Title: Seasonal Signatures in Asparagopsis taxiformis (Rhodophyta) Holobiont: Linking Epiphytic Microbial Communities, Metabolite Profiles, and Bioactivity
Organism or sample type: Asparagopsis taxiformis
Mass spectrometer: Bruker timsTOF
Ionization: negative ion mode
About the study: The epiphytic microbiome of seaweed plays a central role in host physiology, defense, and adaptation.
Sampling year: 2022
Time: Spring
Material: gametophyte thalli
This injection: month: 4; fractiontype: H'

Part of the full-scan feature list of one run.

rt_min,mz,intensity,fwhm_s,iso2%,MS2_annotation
10.15,140.9381,5.3e4,17,-,
10.15,831.5038,1.9e4,8,44,
10.15,493.3899,1.7e4,8,-,
10.15,313.0793,6.2e3,9,-,
10.18,550.4488,1.5e4,9,-,
10.18,538.4480,1.0e4,11,-,
10.18,405.2865,9.8e3,75,-,
10.21,713.4381,7.6e3,8,-,
10.24,310.2757,8.3e4,6,-,
10.24,381.3378,1.4e4,19,-,
10.24,575.4718,1.1e4,8,-,
10.24,457.3692,9.7e3,13,-,
10.24,441.2632,6.4e3,51,-,
10.28,311.2960,1.3e5,8,-,
10.28,395.3896,7.3e3,28,-,
10.31,389.3094,2.5e5,81,6,
10.31,375.2938,1.1e5,81,6,
10.31,700.3245,4.8e4,17,-,
10.31,803.4951,3.1e4,9,18,
10.31,789.4791,1.9e4,9,-,
10.31,522.3923,1.4e4,115,-,
10.31,779.4513,8.1e3,11,-,
10.34,670.5087,2.4e4,8,-,
10.34,655.4225,1.8e4,9,-,
10.34,407.3531,1.1e4,21,-,
10.34,476.3386,9.2e3,8,-,
10.34,696.5256,6.8e3,9,-,
10.34,695.4943,6.3e3,6,-,
10.40,597.3923,2.6e4,8,37,
10.40,443.3533,1.9e4,9,-,
10.43,297.2803,2.9e5,8,-,
10.43,621.4372,9.1e4,9,11,
10.43,607.4218,6.7e4,9,9,
10.43,140.9863,4.2e4,8,-,
10.43,155.0021,1.8e4,8,-,
10.43,549.3833,1.7e4,11,-,
10.43,847.5598,1.4e4,8,-,
10.43,627.5750,1.1e4,8,-,
10.43,821.5439,8.2e3,8,-,
10.43,525.3392,6.8e3,9,-,
10.47,519.3909,4.4e5,116,13,
10.47,689.5809,1.2e5,91,-,
10.47,829.5100,1.1e5,8,16,
10.47,449.2946,7.0e4,117,-,
10.47,815.4946,6.3e4,8,15,
10.47,579.3579,3.0e4,113,21,
10.47,805.4650,2.6e4,9,45,
10.47,779.4945,2.0e4,19,-,
10.47,765.4797,1.4e4,15,-,
10.47,769.4884,1.1e4,9,-,
10.47,657.4767,8.7e3,11,-,
10.47,576.4636,7.0e3,8,-,
10.47,832.6775,6.7e3,91,-,
10.50,687.5786,6.1e5,90,-,
10.50,397.3687,8.1e3,9,-,
10.53,564.4634,3.3e4,9,8,
10.53,672.4976,1.5e4,11,44,
10.53,583.4772,1.5e4,8,-,
10.53,636.5210,1.3e4,9,-,
10.53,696.5413,1.2e4,8,-,
10.53,682.5267,1.1e4,8,-,
10.53,668.3181,1.0e4,11,-,
10.53,663.4879,1.0e4,113,28,
10.53,682.3339,6.9e3,11,-,
10.56,329.2886,9.6e4,42,-,
10.56,633.4373,2.2e4,8,-,C37H61O8-
10.56,619.4214,1.7e4,8,-,
10.56,807.5294,9.8e3,15,-,
10.56,645.4766,7.4e3,9,-,
10.56,609.3932,6.2e3,9,-,
10.56,851.5519,6.2e3,24,-,
10.59,805.5106,1.6e4,9,-,
10.59,755.4507,6.4e3,13,-,
10.62,791.4964,9.4e3,9,-,
10.65,855.5263,4.4e4,8,18,
10.65,471.4055,4.0e4,8,-,
10.65,841.5105,2.5e4,8,17,
10.65,457.3897,1.5e4,8,-,
10.65,831.4820,1.4e4,6,-,
10.65,579.4221,1.1e4,8,-,
10.65,326.2706,8.5e3,11,-,
10.65,716.6123,6.7e3,85,-,
10.69,112.9857,2.3e4,79,-,
10.69,695.4274,1.1e4,9,-,
10.69,725.5210,7.4e3,9,-,
10.69,711.5059,6.6e3,9,-,
10.72,451.3797,9.7e4,9,6,
10.72,108.9965,1.5e4,9,-,
10.72,409.3689,1.2e4,11,-,
10.72,417.3405,7.8e3,81,-,
10.72,435.8483,7.4e3,8,-,
10.72,769.5466,6.8e3,11,-,
10.75,702.5968,2.9e5,64,12,
10.75,641.5733,1.1e5,64,18,
10.75,511.3600,5.6e4,71,11,
10.75,510.3646,4.6e4,71,-,
10.75,587.3396,2.4e4,72,56,
10.75,653.4592,1.8e4,65,-,
10.75,759.5610,1.7e4,8,-,
10.75,162.9827,9.2e3,7,-,
